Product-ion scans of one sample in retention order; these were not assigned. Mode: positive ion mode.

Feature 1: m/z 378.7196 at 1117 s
strong (>30%): 268.963 278.948 320.860 332.857
medium (5-30%): 157.191 159.091 240.821 251.158 252.177 253.145 256.987 270.884 279.831 293.212 304.934 321.878 323.984 330.868

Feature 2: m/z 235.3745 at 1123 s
strong (>30%): 147.123 157.095 159.119 175.110 176.055 185.088 189.133 191.103 203.065 207.125 217.075
medium (5-30%): 131.074 144.154 151.063 161.082 193.078 202.096 205.092

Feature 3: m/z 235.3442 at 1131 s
strong (>30%): 157.089 159.102 175.107 185.067 189.136 191.089 203.061
medium (5-30%): 131.119 133.132 144.131 147.125 151.132 161.093 176.191 179.101 193.116 207.107 217.058

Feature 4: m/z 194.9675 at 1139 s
strong (>30%): 175.019 175.907 176.934
medium (5-30%): 151.084 151.989 157.990 165.032

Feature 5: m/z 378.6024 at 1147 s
strong (>30%): 157.111 159.148 171.148 199.158 229.271 234.034 252.073 253.125 281.163 293.228 295.169 309.172
medium (5-30%): 197.111 211.108 251.201 283.221 323.317 357.023

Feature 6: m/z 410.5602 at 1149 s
strong (>30%): 190.032 283.126 393.278
medium (5-30%): 162.118 163.138 191.150 257.087 284.041 284.263 285.193 288.990 291.210 318.778 319.863 383.210 392.081 392.367 394.230

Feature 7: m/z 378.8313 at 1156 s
strong (>30%): 159.028 171.066 185.099 191.114 197.118 199.157 253.205 255.226 293.153 295.203 309.215 355.769
medium (5-30%): 187.105 195.127 211.068 251.131 254.134 360.167

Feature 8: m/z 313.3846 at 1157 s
strong (>30%): 123.053 150.003 151.065 219.147 257.319 258.178 272.803 302.866 311.858
medium (5-30%): 135.021 173.023 179.183 208.959 235.866 268.897 280.772 294.057 300.171

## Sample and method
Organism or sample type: Fungi
Instrument: amaZon X
Preparation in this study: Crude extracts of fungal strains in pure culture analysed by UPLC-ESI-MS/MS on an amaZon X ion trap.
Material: crude extract of pure fungal culture
Method: UPLC-ESI-MS/MS, amaZon X
Setting: root endosphere isolate
Project: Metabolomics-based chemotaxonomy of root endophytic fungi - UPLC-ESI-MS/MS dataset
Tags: Endophytes, Fungi
